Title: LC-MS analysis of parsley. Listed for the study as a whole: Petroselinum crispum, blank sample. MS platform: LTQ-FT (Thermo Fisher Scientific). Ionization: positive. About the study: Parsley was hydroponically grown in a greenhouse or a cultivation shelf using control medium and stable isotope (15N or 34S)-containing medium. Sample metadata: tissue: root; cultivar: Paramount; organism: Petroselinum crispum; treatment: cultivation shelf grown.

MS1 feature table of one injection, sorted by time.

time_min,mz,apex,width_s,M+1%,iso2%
100.95,391.2566,7.5e4,9,-,-
100.95,591.3871,4.9e4,16,44,-
100.95,502.6127,3.6e4,9,-,-
100.99,475.3320,1.3e5,13,28,-
100.99,552.8806,9.5e4,13,-,-
100.99,363.2318,8.8e4,15,24,-
100.99,492.3474,8.4e4,17,42,-
100.99,502.6201,5.9e4,26,-,-
100.99,789.8231,5.4e4,17,-,-
100.99,368.5894,3.2e4,11,-,-
100.99,478.3314,3.2e4,17,42,-
100.99,460.7326,3.0e4,24,-,-
101.02,391.2567,9.0e4,8,38,-
101.02,464.3524,8.8e4,20,-,-
101.02,491.3268,5.3e4,18,38,-
101.02,1382.1076,4.2e4,25,-,-
101.02,798.5137,3.9e4,10,58,-
101.02,1105.6988,3.4e4,22,-,-
101.02,693.4554,2.9e4,27,-,-
101.05,614.2922,1.0e5,20,-,-
101.05,552.8654,9.2e4,10,-,-
101.05,691.0757,8.7e4,11,-,-
101.05,672.5263,5.7e4,26,36,-
101.05,502.6068,5.7e4,11,-,-
101.05,789.7986,5.0e4,27,-,-
101.05,449.3163,3.8e4,15,-,-
101.05,425.2862,3.4e4,17,-,-
101.05,921.4270,3.4e4,17,-,-
101.05,460.7242,3.3e4,8,-,-
101.05,368.5785,2.9e4,29,-,-
101.05,482.1015,2.9e4,344,-,-
101.08,547.3609,5.0e4,19,-,-
101.08,394.9091,3.7e4,11,-,-
101.08,674.4836,3.3e4,71,-,-
101.11,552.8724,6.4e4,14,-,-
101.11,526.4316,6.1e4,19,32,-
101.11,394.9136,3.2e4,28,-,-
101.15,469.1645,4.4e4,11,-,-
101.15,677.4819,2.9e4,19,-,-
101.18,447.2297,7.9e4,11,-,-
101.18,440.3160,5.6e4,11,22,-
101.18,431.2555,4.4e4,11,39,-
101.21,552.8924,6.1e4,9,-,-
101.21,454.3318,3.2e4,9,-,-
101.21,485.3415,3.1e4,14,34,-
101.21,1058.7473,3.0e4,13,57,38
101.23,503.3521,8.8e4,16,35,-
101.23,280.2634,6.1e4,11,23,-
101.23,789.8134,3.6e4,11,-,-
101.27,260.2009,3.3e4,11,-,-
101.27,437.2685,3.1e4,13,-,-
101.30,691.0951,6.4e4,17,-,-
101.30,487.3606,3.8e4,15,-,-
101.32,394.9004,3.1e4,19,-,-
101.35,614.3092,8.0e4,17,-,-
101.35,635.4423,3.0e4,15,50,-
101.35,425.2941,2.9e4,15,-,-
101.39,614.2710,5.6e4,18,-,-
101.39,552.8458,4.7e4,18,-,-
101.42,375.2684,3.0e4,12,-,-
101.46,614.2914,8.0e4,10,-,-
101.46,552.8651,6.7e4,20,-,-
101.46,951.8430,3.7e4,29,74,-
101.46,447.2529,3.4e4,16,25,-
101.46,921.4211,3.0e4,18,-,-
101.49,614.2841,8.2e4,10,-,-
101.49,691.0672,7.0e4,18,-,-
101.49,552.8575,7.0e4,18,-,-
101.49,502.5983,4.7e4,12,-,-
101.49,401.2588,4.6e4,12,-,-
101.49,789.7918,4.4e4,14,-,-
101.49,406.2740,4.1e4,10,24,-
101.49,713.5445,4.0e4,8,51,-
101.49,1382.0964,3.8e4,22,-,-
101.49,426.3004,3.8e4,10,-,-
101.49,394.9025,3.5e4,14,-,-
101.52,715.4797,4.4e4,12,33,-
101.59,535.3423,3.4e4,14,36,-
101.62,336.3262,7.8e4,16,27,-
101.65,786.4798,3.2e4,48,58,-
101.69,531.3872,2.9e4,16,-,-
101.72,502.6137,3.8e4,31,-,-
101.72,425.2869,3.2e4,13,-,-
101.72,580.3276,2.9e4,12,34,-
101.75,691.0980,5.6e4,46,-,-
101.75,346.2199,5.1e4,13,-,-
101.75,424.2849,4.4e4,13,-,-
101.75,658.5048,4.1e4,11,-,-
101.75,407.2581,3.7e4,11,-,-
101.75,1382.1507,2.9e4,13,-,-
101.78,614.3118,6.9e4,21,-,-
101.78,389.2475,5.9e4,13,-,-
101.78,592.5488,5.6e4,23,53,-
101.78,487.3609,4.1e4,29,30,-
101.78,552.8935,3.3e4,13,-,-
101.78,789.8251,3.3e4,13,-,-
101.78,691.1146,3.0e4,15,-,-
101.85,691.0828,5.8e4,23,-,-
101.85,762.3493,5.6e4,9,46,-
101.85,482.4054,5.0e4,27,27,-
101.85,503.3348,4.1e4,23,-,-
101.88,614.3004,7.8e4,23,-,-
101.88,552.8700,6.4e4,29,-,-
101.88,789.8076,3.9e4,39,-,-
101.91,552.8793,4.7e4,27,-,-
101.94,503.3522,3.3e4,11,27,-
101.97,614.2811,7.4e4,8,-,-
101.97,691.0678,6.0e4,13,-,-
102.00,552.8555,6.4e4,11,-,-
102.00,502.5977,4.4e4,9,-,-
102.00,691.0578,4.1e4,8,-,-
102.00,443.3343,3.9e4,15,-,-
102.00,456.3109,3.6e4,14,-,-
102.00,394.9013,3.2e4,13,-,-
102.03,407.2581,7.3e4,12,25,-
102.03,413.2452,4.4e4,10,-,-
102.07,429.2192,3.0e4,10,-,-
102.10,1286.1711,5.2e4,80,87,51
102.13,614.3158,5.4e4,19,-,-
102.13,552.8869,4.5e4,13,-,-
102.17,663.4543,4.0e4,140,-,-
102.21,614.3375,5.0e4,13,-,-
102.21,552.9021,4.4e4,11,-,-
102.21,614.3257,4.1e4,25,-,-
102.21,691.1128,3.7e4,19,-,-
102.24,762.4156,3.6e4,11,-,-
102.28,643.5883,6.6e4,144,-,-
102.35,502.5972,3.6e4,10,-,-
102.41,691.0695,6.1e4,12,-,-
102.45,614.2896,7.7e4,24,-,-
102.45,552.8593,6.2e4,12,-,-
102.45,502.6026,4.1e4,18,-,-
102.45,394.9045,3.5e4,16,-,-
102.51,607.2560,1.0e5,14,44,-
102.51,691.0539,6.3e4,20,-,-
102.51,502.5900,3.8e4,10,-,-
102.51,425.2688,3.5e4,8,-,-
102.54,603.4163,1.2e5,16,38,-
102.58,614.2783,7.1e4,20,-,-
102.58,409.2739,4.5e4,34,30,-
102.58,751.4982,4.3e4,22,35,-
102.58,502.5947,3.8e4,20,-,-
102.61,552.8523,5.4e4,22,-,-
102.61,352.3210,5.1e4,10,-,-
102.61,735.5238,4.8e4,26,-,-
102.64,730.5684,6.6e4,24,34,-
102.64,538.3893,3.8e4,14,53,-
102.64,664.6068,3.7e4,16,42,-
102.68,394.9063,2.9e4,36,-,-
102.75,614.2688,5.7e4,10,-,-
102.75,552.8411,4.4e4,10,-,-
102.75,456.3112,3.4e4,10,-,-
102.75,1382.0572,3.2e4,28,-,-
102.75,470.3269,3.2e4,18,33,-
102.75,502.5846,3.1e4,10,-,-
102.78,491.3159,8.8e4,12,31,-
102.81,513.2978,5.1e4,12,37,-
102.81,552.8815,4.8e4,10,-,-
102.81,407.2581,4.5e4,14,32,-
102.85,691.0748,5.8e4,10,-,-
102.85,502.6069,4.1e4,29,-,-
102.88,762.4156,7.9e4,14,68,-
102.88,482.3268,3.3e4,10,28,-
102.91,552.8723,6.2e4,25,-,-
103.02,614.2968,6.6e4,12,-,-
103.02,691.0806,5.9e4,14,-,-
103.02,938.2873,4.3e4,33,92,59
103.02,1382.1100,3.8e4,17,-,-
103.02,394.9102,3.1e4,20,-,-
103.12,614.3065,8.0e4,18,-,-
103.12,691.0917,6.8e4,13,-,-
103.12,502.6161,4.8e4,31,-,-
103.12,789.8151,4.2e4,12,-,-
103.12,559.3189,3.5e4,11,-,-
103.12,394.9161,3.4e4,22,-,-
103.12,921.4384,2.9e4,53,-,-
103.15,552.8778,6.9e4,12,-,-
103.18,481.3430,3.2e4,9,-,-
103.21,461.2455,1.1e5,10,28,-
103.21,440.3161,8.9e4,10,27,-
103.21,679.4326,7.7e4,18,42,12
103.21,391.2632,7.1e4,12,26,-
103.21,493.3428,6.9e4,10,28,-
103.21,496.3788,5.2e4,10,30,-
103.21,585.4055,5.2e4,12,58,-
103.21,867.5552,4.8e4,9,65,52
103.26,425.2686,6.1e4,16,37,-
103.26,439.2845,4.4e4,11,-,-
103.30,362.2478,3.5e4,11,27,-
103.33,614.2911,7.5e4,7,-,-
103.33,691.0759,7.1e4,7,-,-
103.33,407.2581,7.1e4,13,33,-
103.33,438.3005,6.0e4,11,21,-
103.33,502.6065,4.3e4,9,-,-
103.33,424.2847,4.1e4,13,-,-
103.33,429.2401,3.5e4,13,-,-
103.33,517.3503,3.1e4,16,-,-
103.36,486.3217,8.5e4,15,29,-
103.39,580.4003,9.7e4,20,33,-
103.39,477.2613,6.5e4,13,45,-
103.39,500.3375,6.5e4,11,35,-
103.39,493.2353,5.9e4,13,39,-
103.39,520.3637,5.4e4,13,21,-
103.39,501.3766,4.3e4,20,21,-
103.39,614.2601,4.0e4,14,-,-
103.39,425.2690,3.6e4,7,-,-
103.42,614.2826,7.5e4,11,-,-
103.42,691.0659,6.2e4,11,-,-
103.42,502.5974,4.1e4,22,-,-
103.45,457.3501,6.1e4,24,-,-
103.45,601.3295,3.4e4,20,-,-
103.54,421.2739,6.3e4,11,21,-
103.54,484.3424,5.3e4,11,32,-
103.54,498.3582,4.3e4,11,33,-
103.54,614.3075,4.1e4,5,-,-
103.54,552.8758,3.9e4,11,-,-
103.54,594.4159,3.8e4,16,43,-
103.54,691.0943,3.5e4,13,-,-
103.57,614.2899,5.7e4,11,-,-
103.57,691.0750,4.9e4,13,-,-
103.57,789.7893,3.5e4,16,-,-
103.70,614.2750,7.7e4,26,-,-
103.70,552.8496,6.8e4,28,-,-
103.70,667.6076,4.3e4,28,-,-
103.70,205.1952,3.0e4,19,-,-
103.73,477.2614,7.5e4,16,44,-
103.73,691.0560,6.7e4,25,-,-
103.73,789.7749,4.0e4,23,-,-
103.73,1105.6679,3.3e4,23,-,-
103.73,394.8950,3.1e4,29,-,-
103.76,502.5893,4.3e4,27,-,-
103.76,425.2693,2.9e4,18,-,-
103.80,1382.0638,3.5e4,16,-,-
103.83,614.2847,7.4e4,24,-,-
103.83,691.0678,6.4e4,17,-,-
103.83,647.4062,4.1e4,17,46,25
103.86,694.4967,3.8e4,67,-,-
103.90,552.8734,4.0e4,10,-,-
103.90,502.6037,3.7e4,19,-,-
103.90,615.4050,3.4e4,13,35,-
103.93,552.8642,6.1e4,18,-,-
103.95,459.3259,6.4e4,15,38,-
103.98,614.2629,6.8e4,9,-,-
103.98,552.8374,5.8e4,7,-,-
103.98,691.0452,5.5e4,9,-,-
103.98,502.5831,3.8e4,13,-,-
104.01,891.5931,4.3e4,9,48,-
104.01,375.2619,3.1e4,9,-,-
104.04,438.3368,5.9e4,16,37,-
104.04,1077.7107,3.5e4,14,60,-
104.07,463.3321,7.2e4,14,30,-
104.07,793.5659,7.1e4,23,-,-
104.07,807.4993,4.6e4,11,54,27
104.07,767.5402,4.6e4,9,56,-
104.07,506.3342,3.8e4,8,-,-
104.11,919.5867,1.0e5,11,66,21
104.14,527.3137,1.2e5,14,40,-
104.14,614.3184,9.5e4,7,-,-
104.14,552.8881,8.3e4,7,-,-
104.14,914.6315,7.3e4,11,63,21
104.14,502.6266,5.4e4,7,-,-
104.14,543.2876,5.2e4,12,40,-
104.14,536.3738,4.6e4,14,57,-
104.14,935.5597,3.4e4,14,42,-
104.14,487.3210,3.3e4,14,-,-
104.16,846.6049,8.6e4,10,53,18
104.16,788.6107,5.8e4,27,44,-
104.16,609.2715,4.6e4,14,-,-
104.16,1353.9948,2.9e4,47,-,-
104.16,1343.8822,2.9e4,25,-,-
104.19,949.5971,8.9e4,10,64,21
104.19,589.4102,7.2e4,18,32,-
104.19,496.3789,5.7e4,14,-,-
104.22,391.2633,9.5e4,16,25,-
104.22,614.2829,9.1e4,10,-,-
104.22,862.5997,8.6e4,9,70,24
104.22,876.6149,5.5e4,11,57,-
104.22,445.2634,4.3e4,16,35,-
104.22,524.3738,4.2e4,18,30,-
104.22,394.8991,3.8e4,7,-,-
104.22,523.3535,3.4e4,12,-,-
104.22,851.5246,2.9e4,5,49,-
104.25,614.2924,9.3e4,24,-,-
104.25,691.0764,7.7e4,24,-,-
104.25,481.3427,4.8e4,18,52,-
104.25,423.2727,3.4e4,16,37,29
104.25,394.9071,3.4e4,28,-,-
104.28,552.8678,6.8e4,19,-,-
104.31,614.2986,7.8e4,9,-,-
104.31,691.0867,7.5e4,20,-,-
104.31,789.8078,4.4e4,6,-,-
104.31,502.6094,4.2e4,44,-,-
104.31,1105.7005,3.3e4,40,-,-
104.41,568.5486,7.0e4,17,41,-
104.41,256.2634,3.0e4,12,-,-
104.44,561.3789,6.3e4,12,29,-
104.44,600.4187,5.2e4,16,29,-
104.50,394.9167,2.9e4,32,-,-
104.54,614.3064,6.3e4,10,-,-
104.54,552.8764,5.4e4,20,-,-
104.54,502.6168,3.7e4,10,-,-
104.57,663.4542,3.9e4,54,-,-
104.64,394.9110,3.4e4,49,-,-
104.71,282.2789,3.5e4,8,-,-
104.74,680.4813,3.6e4,43,54,-
104.77,552.8843,6.8e4,16,-,-
104.77,864.2683,5.1e4,28,81,57
104.77,871.1812,4.6e4,26,73,-
104.77,375.2684,4.4e4,18,-,-
104.77,552.8911,4.2e4,7,-,-
104.77,409.2739,3.5e4,18,34,-
104.77,789.8401,3.4e4,7,-,-
104.77,502.6299,3.1e4,7,-,-
104.80,614.3298,6.6e4,9,-,-
104.83,614.3185,7.7e4,14,-,-
104.83,502.6234,4.5e4,18,-,-
104.86,694.4969,4.2e4,41,-,-
104.90,614.2973,6.6e4,26,-,-
104.90,691.0804,5.5e4,14,-,-
104.90,502.6094,3.6e4,14,-,-
104.90,789.8068,3.5e4,34,-,-
104.90,866.2639,3.1e4,28,-,-
104.90,1382.1087,3.0e4,18,-,-
104.97,614.2759,5.3e4,10,-,-
104.97,691.0566,4.4e4,16,-,-
104.97,552.8491,4.0e4,18,-,-
105.00,614.2860,4.4e4,18,-,-
105.00,691.0686,3.9e4,21,-,-
105.00,552.8602,3.7e4,14,-,-
105.11,371.1010,6.0e4,10,-,-
105.11,354.3184,3.5e4,6,-,-
105.11,355.0697,3.1e4,8,-,-
105.11,445.1201,2.9e4,12,-,-
105.14,552.8706,3.0e4,12,-,-
